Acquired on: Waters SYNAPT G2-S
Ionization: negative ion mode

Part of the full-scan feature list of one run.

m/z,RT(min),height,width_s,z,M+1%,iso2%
611.311,7.84,4.1e2,347,1,29,-
245.983,7.94,2.8e2,35,-,-,-
327.190,8.14,5.3e2,35,-,-,-
791.489,8.19,4.7e2,90,-,-,-
135.970,8.42,4.3e2,18,-,-,-
1175.773,8.47,3.0e2,52,-,-,-
941.641,8.52,4.9e2,55,-,-,-
792.496,8.63,2.8e2,35,-,-,-
791.487,8.91,4.4e2,70,-,-,-
381.242,8.91,2.9e2,26,-,-,-
395.261,9.06,3.0e2,44,-,-,-
313.165,9.16,4.0e2,87,-,-,-
963.649,9.16,2.9e2,101,-,-,-
289.143,9.29,3.8e2,23,-,-,-
967.669,9.29,3.4e2,38,-,-,-
327.183,9.39,8.2e2,84,-,-,-
267.144,9.44,3.4e2,480,-,-,-
581.526,9.49,4.6e2,96,-,-,-
335.224,9.54,4.3e2,425,-,-,-
473.284,9.54,3.4e2,58,-,-,-
242.082,9.59,3.1e2,186,-,-,-
724.505,9.72,3.8e2,347,-,-,-
382.180,9.87,2.8e2,195,-,-,-
341.196,9.92,8.2e2,44,-,-,-
788.973,9.97,3.5e2,194,-,-,-
1063.647,10.02,6.0e2,96,-,-,-
313.165,10.02,3.7e2,55,-,-,-
667.515,10.07,4.2e2,131,-,-,-
962.646,10.07,3.6e2,78,-,-,-
791.490,10.25,4.8e2,87,1,51,-
963.649,10.35,2.9e2,116,-,-,-
337.183,10.50,2.8e2,113,-,-,-
792.491,10.79,2.8e2,122,-,-,-
1064.649,10.89,4.6e2,197,-,-,-
967.662,10.89,3.4e2,254,-,-,-
275.089,10.94,3.2e2,84,-,-,-
333.136,10.94,3.0e2,46,-,-,-
1064.660,11.04,4.2e2,52,-,-,-
481.425,11.04,3.4e2,67,-,-,-
962.647,11.09,2.9e2,108,-,-,-
640.624,11.22,5.5e2,72,-,-,-
327.183,11.27,9.2e2,90,-,-,-
327.189,11.37,5.7e2,50,-,-,-
100.926,11.57,2.9e2,47,-,-,-
230.986,11.65,3.1e2,218,-,-,-
258.053,11.75,2.9e2,390,-,-,-
341.202,12.05,7.1e2,23,-,-,-
805.408,12.54,4.0e2,324,-,-,-
341.202,12.72,7.0e2,23,-,-,-
962.644,12.72,2.9e2,99,-,-,-
966.659,12.82,5.7e2,244,-,-,-
146.985,12.92,2.8e2,23,-,-,-
218.982,13.20,3.7e2,293,-,-,-
178.949,13.20,3.2e2,81,-,-,-
737.483,13.30,3.5e2,78,-,-,-
353.214,13.40,8.5e2,49,-,-,-
337.204,13.40,8.4e2,387,-,-,-
341.204,13.40,8.3e2,29,-,-,-
395.260,13.40,4.3e2,107,-,-,-
183.011,13.40,3.9e2,180,-,-,-
299.187,13.40,3.0e2,58,-,-,-
805.407,13.40,2.9e2,137,-,-,-
295.185,13.40,2.9e2,38,-,-,-
349.240,13.40,2.8e2,35,-,-,-
475.172,13.40,2.8e2,32,-,-,-
264.160,13.45,1.1e3,367,-,-,-
381.245,13.45,7.5e2,52,-,-,-
367.230,13.45,6.6e2,38,-,-,-
313.167,13.45,5.2e2,142,-,-,-
395.244,13.45,3.7e2,137,-,-,-
321.210,13.50,1.2e3,370,1,24,-
407.187,13.50,9.7e2,286,1,28,25
307.194,13.50,6.6e2,181,-,-,-
839.483,13.50,4.8e2,341,-,-,-
487.302,13.50,4.3e2,370,-,-,-
367.285,13.50,3.4e2,136,-,-,-
342.199,13.50,3.4e2,26,-,-,-
395.252,13.50,3.1e2,46,-,-,-
449.293,13.50,2.9e2,44,-,-,-
501.313,13.58,8.7e3,38,1,31,6
465.304,13.58,2.2e3,46,-,-,-
695.545,13.58,2.0e3,81,-,-,-
327.183,13.58,9.3e2,274,-,-,-
791.488,13.58,7.4e2,87,-,-,-
463.308,13.58,5.2e2,46,-,-,-
473.306,13.58,4.2e2,72,-,-,-
207.069,13.58,4.1e2,73,-,-,-
697.552,13.58,3.7e2,78,-,-,-
612.392,13.58,3.7e2,40,-,-,-
327.217,13.58,3.2e2,55,-,-,-
237.111,13.58,3.1e2,20,-,-,-
569.301,13.58,3.1e2,14,-,-,-
298.155,13.58,3.0e2,166,-,-,-
339.253,13.58,2.9e2,23,-,-,-
256.236,13.58,2.8e2,87,-,-,-
265.148,13.63,8.3e3,396,-,-,-
235.100,13.63,2.5e3,43,-,-,-
221.084,13.63,1.3e3,46,-,-,-
515.330,13.63,1.1e3,43,1,39,-
491.340,13.63,1.0e3,29,1,23,-
505.336,13.63,8.4e2,52,-,-,-
297.243,13.63,8.2e2,372,1,27,-
477.324,13.63,7.6e2,32,-,-,-
941.641,13.63,7.2e2,197,-,-,-
1064.647,13.63,6.3e2,41,-,-,-
544.310,13.63,6.1e2,37,1,56,-
411.384,13.63,4.8e2,69,-,-,-
323.188,13.63,4.0e2,267,-,-,-
441.202,13.63,3.4e2,84,-,-,-
365.150,13.63,3.4e2,26,-,-,-
509.456,13.63,3.4e2,81,-,-,-
383.317,13.63,3.3e2,58,-,-,-
425.258,13.63,3.1e2,78,-,-,-
313.201,13.63,3.0e2,104,-,-,-
600.520,13.63,2.9e2,38,-,-,-
517.353,13.63,2.9e2,32,-,-,-
336.228,13.63,2.9e2,75,-,-,-
481.298,13.63,2.8e2,43,-,-,-
355.158,13.68,2.4e3,47,1,36,11
281.248,13.68,1.7e3,41,1,27,-
299.258,13.68,9.8e2,58,-,-,-
279.233,13.68,7.0e2,40,-,-,-
505.355,13.68,6.4e2,26,-,-,-
533.385,13.68,6.2e2,26,-,-,-
457.317,13.68,6.0e2,93,-,-,-
485.347,13.68,5.3e2,75,-,-,-
421.226,13.68,3.9e2,160,-,-,-
429.286,13.68,3.9e2,81,-,-,-
443.301,13.68,3.8e2,67,-,-,-
371.243,13.68,3.7e2,373,-,-,-
547.402,13.68,3.3e2,26,-,-,-
287.222,13.68,3.2e2,49,-,-,-
249.033,13.68,3.2e2,79,-,-,-
179.037,13.68,3.0e2,38,-,-,-
257.212,13.68,3.0e2,35,-,-,-
263.131,13.68,3.0e2,110,-,-,-
267.154,13.68,3.0e2,38,-,-,-
433.332,13.68,2.9e2,23,-,-,-
255.233,13.73,1.5e3,55,-,-,-
939.641,13.73,1.2e3,836,-,-,-
381.173,13.73,9.7e2,110,1,42,-
491.357,13.73,9.0e2,55,1,37,26
627.454,13.73,7.4e2,37,1,51,-
479.373,13.73,7.3e2,40,1,38,-
253.217,13.73,5.6e2,331,-,-,-
773.487,13.73,5.1e2,66,1,58,-
519.370,13.73,4.7e2,46,-,-,-
249.116,13.73,4.5e2,46,-,-,-
381.373,13.73,4.0e2,90,-,-,-
623.572,13.73,3.9e2,81,-,-,-
731.440,13.73,3.8e2,61,-,-,-
495.441,13.73,3.7e2,75,-,-,-
693.533,13.73,3.2e2,34,-,-,-
603.463,13.73,3.2e2,46,-,-,-
463.285,13.73,3.1e2,46,-,-,-
599.379,13.73,3.0e2,84,-,-,-
588.476,13.73,3.0e2,20,-,-,-
269.248,13.73,3.0e2,20,-,-,-
709.561,13.78,1.8e3,70,1,48,18
658.398,13.78,7.9e2,46,1,54,31
279.162,13.78,7.8e2,363,-,-,-
369.300,13.78,6.0e2,55,-,-,-
397.331,13.78,5.9e2,46,-,-,-
683.423,13.78,5.7e2,72,1,71,42
631.494,13.78,4.8e2,38,-,-,-
598.505,13.78,4.6e2,58,1,61,-
639.481,13.78,4.1e2,67,-,-,-
411.347,13.78,4.1e2,72,-,-,-
381.193,13.78,4.0e2,49,-,-,-
377.273,13.78,3.9e2,370,-,-,-
716.477,13.78,3.6e2,26,-,-,-
641.375,13.78,3.6e2,44,-,-,-
712.608,13.78,3.5e2,84,-,-,-
552.500,13.78,3.0e2,35,-,-,-
383.189,13.83,4.5e3,43,1,33,10
283.264,13.83,4.0e3,38,1,20,-
837.479,13.83,2.1e3,363,1,61,-
724.581,13.83,8.4e2,70,-,-,-
1063.646,13.83,7.6e2,107,1,88,44
383.352,13.83,7.0e2,58,-,-,-
717.599,13.83,5.6e2,17,-,-,-
668.517,13.83,5.4e2,58,-,-,-
439.378,13.83,4.4e2,58,-,-,-
737.556,13.83,4.3e2,84,1,56,-
942.641,13.83,4.3e2,67,-,-,-
517.389,13.83,4.0e2,75,-,-,-
638.571,13.83,4.0e2,12,-,-,-
745.563,13.83,3.9e2,52,-,-,-
489.323,13.83,3.8e2,72,-,-,-
669.458,13.83,3.8e2,87,-,-,-
614.395,13.83,3.4e2,61,-,-,-
749.534,13.83,3.4e2,58,1,75,-
792.493,13.83,3.3e2,187,-,-,-
686.428,13.83,3.3e2,38,-,-,-
365.152,13.83,3.1e2,113,-,-,-
726.625,13.88,1.5e3,20,1,49,-
473.282,13.88,1.0e3,171,1,33,-
716.597,13.88,6.3e2,17,-,-,-
599.528,13.88,6.0e2,87,1,51,-
966.662,13.88,5.2e2,61,-,-,-
